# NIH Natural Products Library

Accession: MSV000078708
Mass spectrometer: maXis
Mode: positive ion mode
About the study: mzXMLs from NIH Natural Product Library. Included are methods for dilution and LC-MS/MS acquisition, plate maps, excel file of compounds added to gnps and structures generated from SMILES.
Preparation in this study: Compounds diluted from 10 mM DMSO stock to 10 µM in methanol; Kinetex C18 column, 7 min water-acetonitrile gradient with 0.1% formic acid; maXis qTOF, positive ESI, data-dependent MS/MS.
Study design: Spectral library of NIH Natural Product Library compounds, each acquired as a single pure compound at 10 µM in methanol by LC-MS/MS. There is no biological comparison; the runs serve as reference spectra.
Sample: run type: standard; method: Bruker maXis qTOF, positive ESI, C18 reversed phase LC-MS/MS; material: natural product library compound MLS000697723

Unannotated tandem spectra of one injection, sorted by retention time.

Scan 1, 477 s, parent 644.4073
strong (>30%): 147.116 235.051 291.115 347.176 441.292 642.420
medium (5-30%): 104.063 133.102 148.117 187.111 191.091 207.135 216.102 236.051 258.144 292.120 311.080 327.282 329.158 348.182 385.228 403.224 423.208 434.267 441.221 442.292 443.304 479.275 535.321 537.402 586.420 586.456 591.349 591.395 632.959 644.409

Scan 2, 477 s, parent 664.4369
strong (>30%): 144.077 283.288 311.302 355.373 439.211 495.268 497.291 551.320 661.459 664.432
medium (5-30%): 109.107 149.013 178.995 182.081 191.104 207.141 233.189 260.127 274.849 283.258 292.248 383.131 496.262 537.393 545.375 581.401 591.388 599.328 599.372 603.384 607.399 620.418 621.400 662.401 662.478

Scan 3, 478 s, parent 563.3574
strong (>30%): 104.132 107.090 114.953 126.998 135.081 151.074 155.142 161.057 163.072 179.070 180.072 181.089 205.092 209.134 213.133 239.098 240.093 310.304 336.127 336.152 363.178 385.214 448.262 449.270 452.240 472.429 498.977 503.323 504.318 505.342 510.343 559.177 560.378 560.920 561.346 561.397

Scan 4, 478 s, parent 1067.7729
strong (>30%): 553.368 554.381
medium (5-30%): 213.945 260.134 314.174 345.907 347.890 355.148 362.928 369.223 388.181 392.932 407.417 446.244 463.306 480.086 494.572 510.833 517.146 534.102 537.399 538.407 539.411 544.822 549.235 551.322 551.413 551.481 552.322 552.364 552.416 553.292 553.890 555.367 558.457 730.533

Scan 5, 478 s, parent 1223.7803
strong (>30%): 577.334 578.336 579.333
medium (5-30%): 240.962 242.956 409.150 410.154 411.145 537.398 538.389 580.340 581.340 709.378 710.391 711.378 712.386
weak (<5%): 214.953 223.059 271.222 305.081 328.230 406.373 416.888 441.121 443.746 507.460 510.896 521.254 524.572 530.181 539.410 575.919 577.502 579.412 711.470 713.356

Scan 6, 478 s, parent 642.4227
strong (>30%): 147.121 235.050 262.141 347.177 420.157 441.300 537.392 586.406 642.429
medium (5-30%): 115.055 124.104 130.158 133.088 157.084 168.942 174.064 186.130 199.035 207.075 216.138 217.937 219.058 244.133 256.137 280.166 280.178 291.108 296.154 329.161 367.161 369.204 423.215 477.334 534.304 562.430 578.320

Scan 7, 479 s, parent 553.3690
strong (>30%): 550.627 551.355 551.635
medium (5-30%): 131.988 234.120 242.291 255.147 284.321 297.320 298.339 299.348 310.308 313.179 432.275 446.253 468.259 470.191 471.363 471.396 503.724 508.299 511.031 516.350 517.363 545.631 551.177 551.229 551.429

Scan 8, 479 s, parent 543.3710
strong (>30%): 234.968 287.069 329.108 540.401 541.400
medium (5-30%): 115.113 155.038 164.927 166.920 167.937 169.113 172.934 180.947 181.017 184.937 188.992 212.167 216.978 218.991 222.973 245.010 248.042 252.967 288.061 291.068 330.116 334.115 354.736 369.261 397.765 456.269 463.216 507.317 514.357 541.466 541.834

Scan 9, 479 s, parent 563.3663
strong (>30%): 132.043 135.044 135.082 169.152 190.117 191.124 197.074 197.094 198.088 207.138 221.110 236.128 239.080 278.225 291.898 305.179 325.208 386.242 388.249 389.244 390.266 391.194 481.448 500.389 500.450 501.399 503.328 503.360 504.340 507.097 512.125 545.347 560.473 561.184 561.352 561.407

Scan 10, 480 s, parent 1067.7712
strong (>30%): 553.372 554.375
medium (5-30%): 114.027 158.958 263.189 264.207 269.991 281.008 313.175 315.168 369.433 377.283 382.345 419.852 423.829 446.261 495.232 537.354 537.401 538.360 538.417 539.414 547.902 550.971 551.410 552.392 555.371 556.366 558.374 560.378 563.308 638.288 725.502 895.547 1010.750
weak (<5%): 356.079

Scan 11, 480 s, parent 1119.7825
strong (>30%): 537.395
medium (5-30%): 172.115 471.105 472.110 473.104 474.111 475.103 538.397 539.395
weak (<5%): 116.051 116.070 128.141 173.112 174.111 174.153 234.949 236.982 268.033 286.042 288.038 318.911 359.252 369.196 395.156 463.919 470.778 472.208 475.141 476.109 479.175 484.116 491.276 492.468 540.406 695.313 1069.471

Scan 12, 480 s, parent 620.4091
strong (>30%): 240.959 242.956 409.148 577.331 579.329 620.412
medium (5-30%): 98.912 150.929 168.937 169.939 178.934 186.945 188.945 194.952 198.945 222.881 224.945 232.992 234.962 255.227 259.037 266.168 296.154 410.148 411.151 412.155 515.400 535.505 537.393 537.430 578.333 580.322 580.340 616.400 618.458 618.883

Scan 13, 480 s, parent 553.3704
strong (>30%): 134.095 158.194 215.123 296.325 297.330 298.341 299.362 313.179 330.169 364.215 369.204 384.394 427.241 459.932 465.255 471.374 509.943 550.625 550.701 551.065 551.362 551.430 551.635
medium (5-30%): 190.124 475.024 549.258 550.813

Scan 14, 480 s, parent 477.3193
strong (>30%): 123.095 135.044 149.023 153.056 171.061 172.118 193.044 272.706 285.143 305.178 365.193 417.296 419.293 474.354
medium (5-30%): 125.063 130.963 154.069 218.123 334.356 360.196 387.217 389.846 407.260 438.233 474.291 475.280 475.336

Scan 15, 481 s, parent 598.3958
strong (>30%): 598.398
medium (5-30%): 119.082 143.895 163.110 163.131 185.094 186.162 195.003 196.064 226.877 255.236 283.264 312.211 321.204 325.272 341.365 365.253 383.170 428.184 506.331 537.382 538.401 569.300 594.053 595.063 595.339 595.394 596.724 596.880

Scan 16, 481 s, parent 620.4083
strong (>30%): 240.960 242.958 259.884 409.148 577.330 579.339 620.404
medium (5-30%): 109.089 133.092 140.995 160.140 168.938 180.939 186.950 187.956 189.951 196.955 220.969 222.951 241.963 243.963 282.869 329.107 331.103 333.101 411.146 537.389 578.334 580.330 580.380 581.317 582.324 617.359 617.433 618.483 618.903

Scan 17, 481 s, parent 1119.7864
strong (>30%): 471.105 473.104 537.397 538.401
medium (5-30%): 116.053 172.115 472.109 474.100 536.990 537.931 539.400 540.392 540.418
weak (<5%): 173.118 175.089 206.909 210.068 240.843 243.961 250.022 269.112 270.037 274.210 276.065 288.034 368.344 369.203 392.246 395.151 434.218 475.113 476.127 537.599 607.311 609.324 1057.793

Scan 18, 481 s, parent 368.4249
strong (>30%): 368.425
medium (5-30%): 194.096 351.896 355.201 361.875 365.443 366.231 366.764 366.909
weak (<5%): 145.925

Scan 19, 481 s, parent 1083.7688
strong (>30%): 1083.776
medium (5-30%): 174.171 198.090 317.136 329.240 345.112 351.012 357.000 362.932 389.252 393.213 430.902 439.134 504.322 507.398 537.390 537.407 571.410 571.481 573.310 573.377 573.486 766.508 869.526 1027.869 1038.219 1073.321 1081.755
weak (<5%): 202.195 226.952 538.418 823.705 850.034 859.583 1047.494 1080.931

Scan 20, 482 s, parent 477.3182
strong (>30%): 153.054 365.193
medium (5-30%): 95.090 107.050 107.979 123.083 123.117 125.060 127.942 135.044 136.042 154.060 164.083 171.065 172.077 173.098 193.043 194.043 199.139 200.081 210.079 213.130 240.988 253.069 305.175 347.170 366.206 367.198 368.382 393.212 418.310 419.313 438.224 474.342 475.333 475.374

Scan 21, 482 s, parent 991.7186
strong (>30%): 477.319 478.319
medium (5-30%): 153.052 154.051 171.067 365.190 417.295 474.096 479.323 537.398 538.395
weak (<5%): 125.056 140.112 172.122 173.070 173.117 178.059 265.863 305.173 306.162 315.111 347.185 351.116 365.035 418.282 468.340 472.091 473.092 477.247 480.337 537.298 538.480 539.385 540.893 691.047 911.994

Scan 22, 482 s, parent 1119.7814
strong (>30%): 537.394 538.397
medium (5-30%): 116.052 172.114 288.030 471.104 472.108 473.102 475.099 539.397 540.405
weak (<5%): 116.099 173.117 174.108 208.073 209.076 226.946 252.170 265.970 266.324 286.036 325.735 330.932 331.182 359.021 362.280 403.157 430.104 460.184 472.870 473.043 474.104 487.133 537.229 580.336 604.438

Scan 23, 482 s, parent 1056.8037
strong (>30%): 537.396 538.399 539.397
medium (5-30%): 540.398
weak (<5%): 541.401

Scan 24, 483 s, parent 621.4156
strong (>30%): 168.936 240.959 242.956 409.147 537.393 578.339 579.329 621.421
medium (5-30%): 108.926 141.002 143.015 146.936 166.113 179.934 186.951 188.942 206.860 209.056 218.971 222.952 229.089 238.083 244.945 253.078 255.745 263.066 287.065 317.143 331.117 407.215 410.150 410.467 577.337 580.337 619.409 619.444

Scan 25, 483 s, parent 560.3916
strong (>30%): 123.086 133.062 145.108 161.042 162.126 163.113 164.108 179.070 190.122 217.110 218.113 236.132 305.177 336.135 388.241 389.249 390.242 449.259 500.376 501.364 560.386
medium (5-30%): 95.084 121.062 157.139 216.105 291.232 303.158 306.187 329.186 387.224 388.268 388.369 446.248 448.280 453.802 557.421

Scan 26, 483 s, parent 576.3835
strong (>30%): 240.958 409.150 573.393 573.414 576.386
medium (5-30%): 138.133 143.025 157.968 168.942 169.937 170.940 194.948 201.087 242.958 243.724 259.123 281.782 315.016 331.043 399.262 410.150 411.140 438.908 474.308 519.205 521.195 526.438 535.237 535.390 536.236 537.215 537.250 574.391 574.468 574.484

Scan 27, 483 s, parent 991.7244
strong (>30%): 477.318 537.396 538.394
medium (5-30%): 129.136 148.038 153.055 157.968 171.067 172.110 183.219 253.062 265.169 307.118 348.179 365.195 366.204 390.234 403.045 461.684 471.110 473.346 474.092 474.350 474.394 475.348 475.363 475.418 476.152 477.496 478.321 479.323 481.281 482.304 531.088 539.353 797.479

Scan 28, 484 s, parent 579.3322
strong (>30%): 170.934 186.950 240.959 242.956 409.144 411.143 576.386 576.882 577.347 577.378
medium (5-30%): 114.088 124.936 132.840 143.857 156.837 160.967 168.939 178.875 196.936 204.947 222.947 243.961 267.166 299.028 332.132 333.050 405.226 431.108 442.849 450.260 463.802 504.161 521.201 537.233 539.247 576.683

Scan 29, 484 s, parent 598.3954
strong (>30%): 598.402
medium (5-30%): 178.171 194.992 209.174 269.242 312.337 333.184 366.226 412.199 413.282 421.247 441.305 463.246 477.281 490.323 505.350 507.025 508.339 531.345 538.387 539.376 553.337 595.338 595.382 596.378
weak (<5%): 537.413

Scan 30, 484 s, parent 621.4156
strong (>30%): 168.935 240.959 242.960 579.333 621.418
medium (5-30%): 108.081 109.074 111.114 117.858 146.938 170.935 173.002 180.944 182.940 186.950 204.961 240.846 241.960 244.990 307.254 333.119 388.847 401.253 407.147 409.146 410.150 411.144 489.367 537.385 538.403 577.331 578.337 583.593 619.396 619.408 619.427

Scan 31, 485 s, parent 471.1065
strong (>30%): 116.051 128.168 153.064 172.112 180.110 362.230
medium (5-30%): 99.101 114.046 114.086 118.044 145.985 147.115 171.075 173.031 198.929 212.124 234.041 241.119 249.070 250.080 268.036 286.025 318.009 326.854 360.219 361.197 413.429 442.218 469.317 469.348
weak (<5%): 250.105 254.129 327.771

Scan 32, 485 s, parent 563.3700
strong (>30%): 561.396 563.374
medium (5-30%): 151.093 218.114 244.132 251.044 254.141 282.284 370.678 388.331 389.257 393.186 394.200 417.185 419.241 421.481 448.270 451.212 459.353 475.866 480.371 500.384 503.362 505.369 506.605 517.454 547.348 559.305 559.348 560.390 561.595
weak (<5%): 130.154 220.002 450.311 451.546

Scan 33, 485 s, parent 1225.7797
strong (>30%): 577.337 578.340 579.332 711.383
medium (5-30%): 168.955 240.962 241.967 242.961 244.960 313.309 362.914 380.293 386.290 409.150 410.142 411.143 412.133 413.150 432.217 501.123 537.396 538.388 553.395 576.005 578.062 578.933 579.264 580.339 581.333 582.317 705.850 709.376 710.377 710.554 712.382 910.812

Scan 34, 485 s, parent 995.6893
strong (>30%): 537.397
medium (5-30%): 129.989 172.978 198.957 209.131 241.041 273.100 281.933 329.157 329.219 361.035 379.087 421.273 426.283 465.263 475.363 477.100 477.306 477.374 478.318 479.344 480.342 480.558 481.361 481.558 482.296 484.046 487.314 516.735 538.403 539.404 573.401 601.538 879.361 911.611 993.613

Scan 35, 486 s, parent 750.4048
strong (>30%): 709.381 710.383 711.383
medium (5-30%): 653.320 693.347 694.353 695.350 696.341 712.385
weak (<5%): 210.136 267.306 315.041 321.257 329.178 331.145 351.081 387.210 388.216 442.295 447.160 487.188 489.189 493.364 503.191 505.195 521.232 631.434 632.431 654.326 655.318 656.313 677.323 690.158 709.295 713.375 746.456

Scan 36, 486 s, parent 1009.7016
strong (>30%): 495.300 537.395
medium (5-30%): 496.300 538.398 539.396
weak (<5%): 497.309

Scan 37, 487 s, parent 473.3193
strong (>30%): 249.067 305.132 361.191
medium (5-30%): 104.061 104.134 116.050 117.058 118.051 118.087 132.093 143.056 147.112 153.064 153.949 171.070 172.117 173.038 174.117 210.010 211.087 214.152 219.211 232.060 238.200 248.078 254.940 287.032 306.127 362.195 363.192 421.410 438.833 470.475 471.118 471.265 471.362

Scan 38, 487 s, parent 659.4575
strong (>30%): 201.126 228.141 246.155 251.090 274.144 275.148 292.148 486.279 546.295 598.401 657.462
medium (5-30%): 144.081 153.091 168.164 176.102 177.120 182.866 186.113 190.162 198.062 229.149 269.095 273.106 293.159 335.191 353.202 420.312 421.161 425.309 444.169 487.293 547.314 557.470 575.370 577.439 656.431

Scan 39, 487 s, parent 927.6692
strong (>30%): 537.396 538.399
medium (5-30%): 413.266 539.398
weak (<5%): 540.397

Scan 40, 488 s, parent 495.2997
strong (>30%): 495.299
medium (5-30%): 109.078 162.983 173.840 173.903 179.942 288.771 300.257 328.204 350.862 353.035 379.361 415.255 420.149 466.163 471.321 473.952 488.161 493.457
weak (<5%): 281.972 339.000 339.312 342.314 401.412 412.752 416.197 431.298 458.234 473.263 486.961 491.725 493.231
